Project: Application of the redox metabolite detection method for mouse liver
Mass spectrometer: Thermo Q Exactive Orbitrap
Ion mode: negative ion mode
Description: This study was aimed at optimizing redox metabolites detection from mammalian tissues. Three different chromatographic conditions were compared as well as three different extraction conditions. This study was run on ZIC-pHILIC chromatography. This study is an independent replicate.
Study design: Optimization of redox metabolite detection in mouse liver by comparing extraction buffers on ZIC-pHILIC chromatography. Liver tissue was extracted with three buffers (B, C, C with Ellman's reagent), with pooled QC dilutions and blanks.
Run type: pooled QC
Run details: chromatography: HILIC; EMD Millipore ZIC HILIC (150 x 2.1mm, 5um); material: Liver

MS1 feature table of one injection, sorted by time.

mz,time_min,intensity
127.999,10.03,2.7e4
93.019,10.03,2.6e4
73.030,10.07,3.2e5
427.054,10.07,2.9e5
448.005,10.07,1.1e5
337.056,10.07,6.4e4
517.024,10.07,5.9e4
341.005,10.07,5.8e4
750.064,10.07,4.8e4
800.074,10.07,4.4e4
90.028,10.07,3.9e4
166.044,10.07,3.7e4
323.013,10.07,3.6e4
232.981,10.07,3.6e4
187.098,10.07,3.5e4
137.024,10.07,3.4e4
137.967,10.07,2.8e4
140.035,10.07,2.6e4
378.987,10.07,2.5e4
280.023,10.09,1.9e5
247.049,10.09,6.3e4
257.982,10.10,2.1e5
345.011,10.10,2.1e5
647.067,10.10,1.7e5
164.057,10.10,1.5e5
375.038,10.10,1.3e5
111.020,10.10,1.1e5
564.964,10.10,9.5e4
426.057,10.10,7.9e4
426.937,10.10,7.6e4
230.022,10.10,6.5e4
586.993,10.10,6.1e4
307.989,10.10,5.6e4
365.052,10.10,4.7e4
499.061,10.10,3.9e4
145.062,10.10,3.9e4
88.012,10.10,3.6e4
930.114,10.10,3.3e4
411.048,10.10,3.1e4
276.987,10.10,2.8e4
413.075,10.10,2.8e4
210.029,10.10,2.8e4
332.063,10.10,2.7e4
239.140,10.10,2.6e4
533.066,10.12,1.6e5
419.069,10.12,1.2e5
96.970,10.14,3.2e5
203.067,10.14,2.1e5
185.057,10.14,1.1e5
390.037,10.14,1.0e5
379.029,10.14,8.0e4
494.048,10.14,4.6e4
557.082,10.14,4.0e4
401.007,10.14,3.8e4
217.016,10.14,3.3e4
323.009,10.14,3.2e4
109.041,10.14,3.1e4
123.009,10.14,3.0e4
563.070,10.14,2.9e4
182.010,10.14,2.8e4
357.104,10.16,1.2e5
537.037,10.16,3.7e4
401.058,10.18,3.5e5
383.047,10.18,3.1e5
361.018,10.18,2.9e5
428.027,10.18,2.8e5
168.991,10.18,2.4e5
85.030,10.18,2.4e5
628.059,10.18,2.2e5
83.014,10.18,1.2e5
493.027,10.18,7.6e4
294.994,10.18,6.0e4
130.999,10.18,5.6e4
425.004,10.18,3.9e4
225.049,10.18,3.7e4
366.993,10.18,3.7e4
105.936,10.18,3.3e4
341.109,10.18,3.0e4
274.104,10.18,2.7e4
644.025,10.18,2.7e4
305.212,10.18,2.7e4
443.014,10.18,2.5e4
207.015,10.21,1.1e5
174.052,10.21,7.4e4
213.002,10.21,6.3e4
650.041,10.21,3.6e4
179.989,10.21,3.1e4
820.087,10.21,3.0e4
141.019,10.21,3.0e4
221.182,10.21,2.8e4
127.004,10.21,2.8e4
142.051,10.21,2.8e4
372.971,10.23,2.6e4
385.063,10.25,1.6e5
163.025,10.25,1.3e5
258.038,10.25,1.0e5
396.971,10.25,6.6e4
192.973,10.25,6.1e4
423.040,10.25,5.3e4
533.135,10.25,4.1e4
96.985,10.25,3.4e4
251.017,10.25,2.9e4
613.143,10.25,2.5e4
281.028,10.27,4.2e4
351.098,10.27,3.6e4
313.004,10.27,3.0e4
152.981,10.29,2.1e5
405.029,10.29,7.5e4
390.982,10.29,6.7e4
343.029,10.29,5.3e4
232.925,10.29,4.4e4
197.996,10.29,3.4e4
183.103,10.29,2.9e4
127.040,10.29,2.8e4
172.025,10.29,2.7e4
253.050,10.29,2.6e4
213.186,10.32,5.3e4
539.067,10.32,4.5e4
94.993,10.32,3.7e4
228.997,10.32,3.1e4
260.089,10.34,3.8e4
152.989,10.36,2.3e5
169.992,10.36,1.7e5
260.993,10.36,9.8e4
364.992,10.36,7.8e4
570.998,10.36,7.7e4
416.948,10.36,6.5e4
140.978,10.36,5.6e4
154.947,10.36,5.5e4
188.939,10.36,5.2e4
286.060,10.36,4.1e4
228.932,10.36,4.0e4
197.977,10.36,3.7e4
350.976,10.36,3.7e4
177.029,10.36,3.6e4
168.013,10.36,2.6e4
382.551,10.36,2.6e4
380.048,10.38,3.3e4
239.034,10.38,2.6e4
369.022,10.40,2.9e5
173.016,10.40,2.4e5
172.958,10.40,1.6e5
391.004,10.40,9.2e4
252.994,10.40,4.5e4
116.960,10.40,4.1e4
162.960,10.40,4.0e4
206.950,10.40,3.9e4
163.113,10.40,3.4e4
219.969,10.40,3.0e4
154.062,10.40,2.9e4
204.913,10.40,2.8e4
424.980,10.40,2.7e4
222.915,10.42,5.1e4
121.030,10.43,3.4e5
275.125,10.43,2.4e5
156.943,10.43,1.2e5
267.073,10.43,9.1e4
122.968,10.43,6.2e4
103.004,10.43,4.7e4
231.028,10.43,4.1e4
198.954,10.43,3.5e4
159.066,10.43,3.2e4
695.091,10.43,2.9e4
297.107,10.43,2.9e4
184.968,10.43,2.8e4
570.998,10.45,3.7e4
340.125,10.45,2.5e4
461.904,10.47,3.1e4
74.994,10.47,3.1e4
369.068,10.47,3.0e4
233.078,10.47,2.8e4
154.087,10.47,2.7e4
467.000,10.49,2.9e4
236.037,10.49,2.6e4
154.996,10.51,4.2e4
473.081,10.51,2.7e4
277.145,10.51,2.6e4
445.017,10.53,6.5e4
259.971,10.54,8.8e4
312.995,10.54,6.6e4
236.988,10.54,5.7e4
72.993,10.54,3.9e4
411.059,10.54,3.8e4
393.048,10.54,3.7e4
379.930,10.54,3.0e4
117.056,10.54,2.6e4
196.929,10.54,2.6e4
361.022,10.56,2.7e4
492.943,10.58,2.1e5
177.004,10.58,1.2e5
152.927,10.58,8.8e4
335.043,10.58,8.1e4
133.009,10.58,8.1e4
133.019,10.58,6.4e4
317.032,10.58,5.9e4
333.027,10.58,5.5e4
259.984,10.58,4.4e4
319.012,10.58,4.4e4
357.948,10.58,4.3e4
206.031,10.58,3.4e4
